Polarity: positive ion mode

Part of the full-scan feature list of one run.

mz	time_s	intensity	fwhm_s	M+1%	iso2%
100.514	166	7.1e0	5	-	-
308.079	167	2.4e1	6	-	-
117.945	167	9.2e0	3	-	-
185.126	167	8.2e0	4	-	-
259.039	167	4.9e1	2	-	-
158.005	167	3.2e1	7	-	-
289.961	167	8.1e0	4	-	-
143.962	167	7.1e0	4	-	-
158.008	168	3.5e1	5	-	-
112.963	168	1.3e1	11	-	-
169.986	169	7.1e0	7	-	-
422.150	169	1.3e1	5	-	-
254.078	171	1.8e1	5	-	-
159.027	172	2.0e1	4	-	-
158.005	173	3.2e1	7	-	-
128.956	173	4.3e1	20	-	-
169.975	174	7.1e0	6	-	-
130.971	175	5.0e1	32	-	-
111.980	175	1.2e1	4	-	-
360.194	175	8.9e0	3	-	-
560.042	175	7.1e0	4	-	-
319.128	176	5.7e1	3	-	-
342.202	176	5.1e1	4	-	-
135.105	176	2.5e1	2	-	-
143.958	178	7.1e0	4	-	-
110.023	179	1.3e1	3	-	-
102.099	179	7.1e0	11	-	-
130.010	179	1.6e1	6	-	-
235.057	180	1.5e1	4	-	-
115.969	180	1.1e1	5	-	-
102.099	181	7.1e0	11	-	-
186.956	181	2.7e1	19	-	-
154.997	181	9.1e0	2	-	-
117.940	181	8.9e0	9	-	-
128.955	182	4.2e1	7	-	-
158.004	182	3.8e1	7	-	-
208.933	182	8.9e0	5	-	-
502.093	183	1.4e1	2	-	-
112.019	184	1.0e1	8	-	-
206.044	184	1.4e1	5	-	-
130.014	186	1.7e1	5	-	-
159.972	187	7.1e0	5	-	-
116.072	187	7.1e0	2	-	-
115.971	188	1.3e1	5	-	-
700.102	189	1.3e1	4	-	-
441.069	190	7.1e0	5	-	-
128.957	191	4.4e1	8	-	-
139.989	191	7.1e0	3	-	-
192.066	192	2.4e1	3	-	-
100.512	192	9.1e0	7	-	-
146.057	192	2.0e1	4	-	-
307.159	193	5.1e1	3	-	-
483.027	193	2.8e1	3	-	-
249.069	193	2.7e1	3	-	-
207.066	193	2.1e1	3	-	-
787.128	194	2.2e1	3	-	-
102.021	194	1.6e1	12	-	-
114.973	194	1.0e1	7	-	-
237.117	195	2.2e1	4	-	-
130.013	195	1.0e1	6	-	-
143.041	195	7.1e0	7	-	-
145.934	197	1.3e1	9	-	-
102.016	197	1.1e1	5	-	-
130.972	199	5.3e1	20	-	-
115.971	199	1.4e1	4	-	-
154.995	199	1.1e1	4	-	-
112.960	199	1.0e1	6	-	-
158.005	199	3.4e1	4	-	-
169.045	199	1.6e1	3	-	-
757.164	201	3.6e1	3	22	-
112.966	201	1.1e1	8	-	-
110.024	201	9.1e0	12	-	-
154.965	203	7.6e0	4	-	-
128.955	203	4.6e1	12	-	-
169.983	203	8.1e0	2	-	-
599.123	204	2.7e1	6	-	-
117.962	205	6.6e0	4	-	-
139.985	206	9.1e0	7	-	-
503.187	207	8.1e0	4	-	-
788.170	208	1.6e1	4	-	-
186.955	208	3.1e1	6	-	-
102.020	208	1.9e1	7	-	-
581.085	208	8.1e0	5	-	-
141.963	209	4.2e1	16	-	-
111.996	209	8.1e0	5	-	-
128.955	210	3.6e1	6	-	-
130.012	210	1.7e1	11	-	-
110.022	210	1.1e1	7	-	-
158.005	211	4.0e1	11	-	-
114.972	211	1.1e1	7	-	-
142.972	211	1.1e1	4	-	-
112.019	212	1.3e1	8	-	-
117.943	213	1.1e1	3	-	-
457.095	213	1.4e1	3	-	-
128.958	214	3.5e1	5	-	-
111.024	214	2.7e1	36	-	-
158.001	215	3.5e1	5	-	-
110.026	215	1.0e1	5	-	-
186.957	215	2.4e1	5	-	-
112.023	215	8.1e0	3	-	-
100.513	215	7.1e0	9	-	-
1214.106	217	6.2e1	2	100	-
128.955	217	3.1e1	3	-	-
338.532	217	2.6e1	5	-	-
693.037	217	2.8e1	3	-	-
338.541	217	2.5e1	4	-	-
102.018	218	1.5e1	6	-	-
130.167	218	1.3e1	5	-	-
158.006	219	3.1e1	5	-	-
143.046	219	7.9e0	5	-	-
467.093	220	5.5e1	4	-	-
130.008	220	1.3e1	5	-	-
519.994	220	9.1e0	4	-	-
449.089	221	5.0e1	5	-	-
130.969	221	4.9e1	6	-	-
141.964	221	3.4e1	6	-	-
114.973	221	1.2e1	7	-	-
147.043	222	2.1e1	2	-	-
406.152	222	1.5e1	3	-	-
774.157	222	1.3e1	5	-	-
402.145	223	2.0e1	3	-	-
401.143	223	4.4e1	4	-	-
437.176	224	1.2e1	3	-	-
115.971	224	9.1e0	7	-	-
102.022	225	1.5e1	2	-	-
145.933	225	1.1e1	5	-	-
110.022	226	1.3e1	8	-	-
128.957	226	4.4e1	15	-	-
744.147	226	1.2e1	6	-	-
130.972	227	4.6e1	11	-	-
141.961	227	3.5e1	8	-	-
603.094	228	6.0e1	7	-	-
675.042	228	2.6e1	3	-	-
102.017	228	1.4e1	4	-	-
156.970	228	1.0e1	4	-	-
579.101	229	5.6e1	4	-	-
680.016	229	4.2e1	4	-	-
338.537	229	2.7e1	6	-	-
318.022	229	2.6e1	5	-	-
1796.238	229	1.0e1	3	-	-
154.969	229	8.1e0	4	-	-
113.967	230	3.7e1	3	-	-
141.964	230	3.4e1	6	-	-
727.154	230	5.6e1	3	-	-
186.959	231	2.7e1	3	-	-
906.157	231	8.1e0	2	-	-
1162.208	231	5.5e1	4	41	-
1214.103	231	5.3e1	3	-	-
635.041	231	5.3e1	4	-	-
406.145	231	3.4e1	9	-	-
607.084	231	2.0e1	5	-	-
925.068	231	1.4e1	6	-	-
145.933	231	1.1e1	4	-	-
634.020	232	5.9e1	2	-	-
607.561	232	3.6e1	3	-	-
600.080	232	3.2e1	3	-	-
599.083	232	1.0e1	4	-	-
614.096	232	3.5e1	5	-	-
158.009	232	2.7e1	4	-	-
601.089	232	2.0e1	3	-	-
629.080	232	1.0e1	5	-	-
302.195	232	8.4e0	4	-	-
112.960	232	8.1e0	6	-	-
1177.233	232	7.1e0	5	-	-
1147.212	233	1.8e1	2	-	-
1183.141	233	4.6e1	3	-	-
549.094	234	1.2e1	2	-	-
724.056	234	1.0e1	4	-	-
115.970	235	8.1e0	4	-	-
667.043	235	4.9e1	3	-	-
1832.301	235	2.8e1	2	-	-
662.018	236	2.0e1	4	-	-
1886.212	236	1.2e1	2	-	-
788.138	237	1.4e1	2	-	-
787.156	237	2.9e1	3	-	-
757.168	238	5.1e1	3	-	-
727.145	238	2.2e1	4	-	-
177.055	238	1.0e1	2	-	-
169.986	238	1.0e1	4	-	-
112.018	238	1.1e1	5	-	-
110.020	238	6.6e0	4	-	-
128.953	239	4.5e1	9	-	-
171.997	239	1.0e1	5	-	-
431.978	240	4.4e1	4	-	-
582.126	240	3.3e1	3	-	-
353.041	240	4.1e1	3	-	-
726.980	240	2.3e1	4	-	-
130.016	240	1.4e1	5	-	-
356.060	241	2.9e1	6	-	-
159.967	241	9.1e0	4	-	-
139.990	241	7.6e0	3	-	-
354.038	242	1.2e1	4	-	-
652.763	242	5.7e1	3	-	-
128.956	242	3.4e1	13	-	-
186.954	242	2.2e1	4	-	-
110.025	242	1.4e1	11	-	-
158.006	243	3.2e1	11	-	-
664.016	243	1.5e1	5	-	-
130.010	243	1.4e1	5	-	-
141.962	243	3.3e1	14	-	-
452.207	243	3.1e1	2	-	-
112.959	243	6.6e0	6	-	-
112.980	243	6.6e0	4	-	-
587.101	244	4.8e1	2	-	-
595.127	244	4.6e1	5	-	-
618.031	244	4.4e1	2	-	-
548.123	244	2.2e1	5	-	-
570.492	244	9.2e0	3	-	-
701.050	245	4.2e1	2	-	-
114.977	245	1.2e1	11	-	-
432.979	245	9.1e0	4	-	-
787.170	246	4.5e1	2	-	-
612.112	246	4.2e1	4	-	-
111.992	246	1.3e1	6	-	-
186.958	247	2.7e1	6	-	-
151.042	248	5.0e1	3	-	-
159.104	248	1.9e1	3	-	-
145.933	248	8.1e0	6	-	-
159.964	249	8.5e0	4	-	-
310.027	249	3.3e1	4	-	-
141.060	249	7.1e0	3	-	-
330.537	250	3.5e1	4	-	-
584.081	250	2.0e1	3	-	-
621.023	250	1.5e1	3	-	-
445.088	250	1.6e1	4	-	-
115.969	251	9.1e0	7	-	-
337.038	251	2.6e1	3	-	-
586.253	251	2.0e1	2	-	-
100.517	251	7.1e0	7	-	-
181.050	252	5.0e1	2	-	-
102.018	252	1.8e1	11	-	-
141.965	252	3.2e1	9	-	-
612.112	252	1.4e1	3	-	-
171.991	253	8.1e0	6	-	-
117.938	253	7.4e0	12	-	-
128.954	254	4.4e1	6	-	-
757.159	254	3.4e1	5	-	-
111.980	254	1.0e1	4	-	-
611.130	256	3.7e1	4	-	-
787.159	256	9.1e0	3	-	-
449.088	257	3.0e1	6	-	-
116.982	257	6.1e0	5	-	-
1244.129	257	6.1e1	4	-	-
619.084	257	4.2e1	2	-	-
186.957	257	3.5e1	9	-	-
594.105	257	3.0e1	5	-	-
1214.188	257	2.5e1	3	-	-
633.079	257	2.2e1	3	-	-
568.151	257	9.1e0	4	-	-
650.033	258	5.4e1	4	-	-
530.023	258	1.1e1	3	-	-
169.981	259	1.2e1	4	-	-
111.984	260	1.4e1	5	-	-
111.992	260	1.5e1	4	-	-
130.014	261	1.7e1	5	-	-
115.969	261	1.2e1	22	-	-
112.972	261	1.0e1	7	-	-
158.008	262	3.5e1	6	-	-
182.971	262	9.9e0	6	-	-
130.971	262	5.9e1	80	-	-
141.961	262	3.1e1	8	-	-
395.077	263	3.8e1	4	-	-
112.962	263	1.0e1	4	-	-
197.079	263	5.0e1	2	-	-
756.115	264	3.0e1	3	-	-
772.169	264	2.2e1	3	-	-
1464.170	265	4.5e1	3	-	-
801.126	265	4.2e1	3	-	-
820.137	265	3.9e1	5	-	-
1305.155	265	2.1e1	3	-	-
422.042	265	1.0e1	4	-	-
629.153	266	5.6e1	4	-	-
840.059	266	5.2e1	2	-	-
802.145	266	2.4e1	4	-	-
421.041	266	2.1e1	4	-	-
724.031	266	1.1e1	3	-	-
143.966	266	9.6e0	3	-	-
130.010	267	1.6e1	7	-	-
128.958	268	4.3e1	4	-	-
111.024	268	3.2e1	30	-	-
186.958	268	2.7e1	5	-	-
102.018	268	1.5e1	7	-	-
611.120	268	3.7e1	5	-	-
581.117	268	1.1e1	7	-	-
100.514	269	8.1e0	23	-	-
110.023	269	1.3e1	15	-	-
536.206	270	1.3e1	5	-	-
143.043	270	8.1e0	5	-	-
801.152	271	4.9e1	5	-	-
102.023	271	1.9e1	5	-	-
114.975	271	1.2e1	11	-	-
653.087	271	5.7e1	3	-	-
596.131	271	5.0e1	5	-	-
141.964	271	3.8e1	8	-	-
593.129	271	2.7e1	5	-	-
577.113	271	2.0e1	4	-	-
715.087	272	3.0e1	4	-	-
112.022	272	1.3e1	26	-	-
565.135	273	1.6e1	4	-	-
111.990	273	1.5e1	14	-	-
578.121	273	1.3e1	3	-	-
159.961	274	1.2e1	8	-	-
143.044	274	6.7e0	3	-	-
610.138	275	1.1e1	3	-	-
788.169	276	2.2e1	4	-	-
182.968	276	1.1e1	6	-	-
145.934	277	9.8e0	6	-	-
581.110	277	4.2e1	4	-	-
186.954	277	2.9e1	5	-	-
128.954	278	4.2e1	7	-	-
565.125	278	8.1e0	4	-	-
543.147	279	3.8e1	4	-	-
342.127	279	2.8e1	3	-	-
137.065	279	2.7e1	3	-	-
358.127	280	6.2e1	3	-	-
115.968	280	1.2e1	7	-	-
577.125	281	3.0e1	6	-	-
159.963	281	1.2e1	3	-	-
158.005	281	3.8e1	21	-	-
165.057	281	3.6e1	3	-	-
332.003	281	1.3e1	3	-	-
522.176	281	1.0e1	4	-	-
169.978	281	8.1e0	3	-	-
289.973	282	2.5e1	3	-	-
305.009	282	6.5e0	5	-	-
595.132	282	5.2e1	2	-	-
584.199	283	1.7e1	3	-	-
186.958	283	3.0e1	4	-	-
112.019	283	1.8e1	12	-	-
145.941	283	1.2e1	4	-	-
128.955	284	4.4e1	13	-	-
112.022	284	1.7e1	8	-	-
790.088	284	1.4e1	3	-	-
143.045	284	8.7e0	5	-	-
373.109	285	9.1e0	4	-	-
625.143	286	2.1e1	5	-	-
100.515	287	9.1e0	4	-	-
114.973	287	1.0e1	4	-	-
115.970	288	1.6e1	7	-	-
110.021	288	1.2e1	9	-	-
186.958	289	3.1e1	4	-	-
800.167	291	4.1e1	4	-	-
823.150	291	4.6e1	4	-	-
428.053	292	3.1e1	3	-	-
1571.301	292	2.8e1	3	-	-
812.626	292	2.3e1	3	-	-
1572.284	292	1.5e1	3	-	-
1595.198	292	3.4e1	4	85	-
798.619	292	2.1e1	3	-	-
809.103	292	2.0e1	5	-	-
770.635	292	1.9e1	4	-	-
648.033	293	3.2e1	3	-	-
798.103	293	3.0e1	2	-	-
1564.210	293	1.3e1	3	-	-
100.515	293	9.1e0	10	-	-
413.043	293	4.1e1	5	-	-
625.134	294	3.4e1	5	-	-
141.964	294	3.7e1	6	-	-
596.131	294	1.8e1	6	-	-
348.054	295	1.3e1	3	-	-
177.053	296	2.1e1	5	-	-
169.981	296	1.8e1	3	-	-
207.061	297	2.7e1	3	-	-
159.961	297	1.5e1	4	-	-
156.978	297	1.1e1	5	-	-
112.020	297	1.6e1	12	-	-
713.205	297	1.1e1	4	-	-
186.954	298	3.2e1	9	-	-
112.023	298	1.7e1	5	-	-
182.190	299	5.2e1	3	-	-
139.997	299	1.2e1	5	-	-
115.968	299	1.2e1	5	-	-
141.959	299	3.3e1	6	-	-
130.012	301	1.8e1	15	-	-
114.975	301	1.2e1	4	-	-
128.958	301	4.2e1	13	-	-
510.198	301	2.0e1	3	-	-
538.217	301	1.0e1	5	-	-
672.150	302	1.5e1	2	-	-
569.793	302	1.3e1	4	-	-
569.282	302	2.8e1	3	43	-
158.005	303	4.1e1	4	-	-
159.966	303	1.2e1	5	-	-
655.144	303	6.1e1	3	-	-
110.020	305	1.6e1	7	-	-
131.087	305	1.4e1	3	-	-
100.514	305	1.2e1	9	-	-
100.511	306	9.1e0	4	-	-
169.980	306	1.2e1	3	-	-
447.166	307	3.4e1	3	-	-
318.031	307	2.7e1	3	-	-
127.044	307	1.2e1	3	-	-
177.049	307	1.1e1	6	-	-
319.027	307	9.1e0	4	-	-
158.002	308	3.2e1	6	-	-
128.956	308	4.1e1	20	-	-
595.122	308	3.9e1	4	-	-
787.159	308	2.9e1	3	-	-
102.017	309	1.9e1	7	-	-
112.019	309	1.8e1	5	-	-
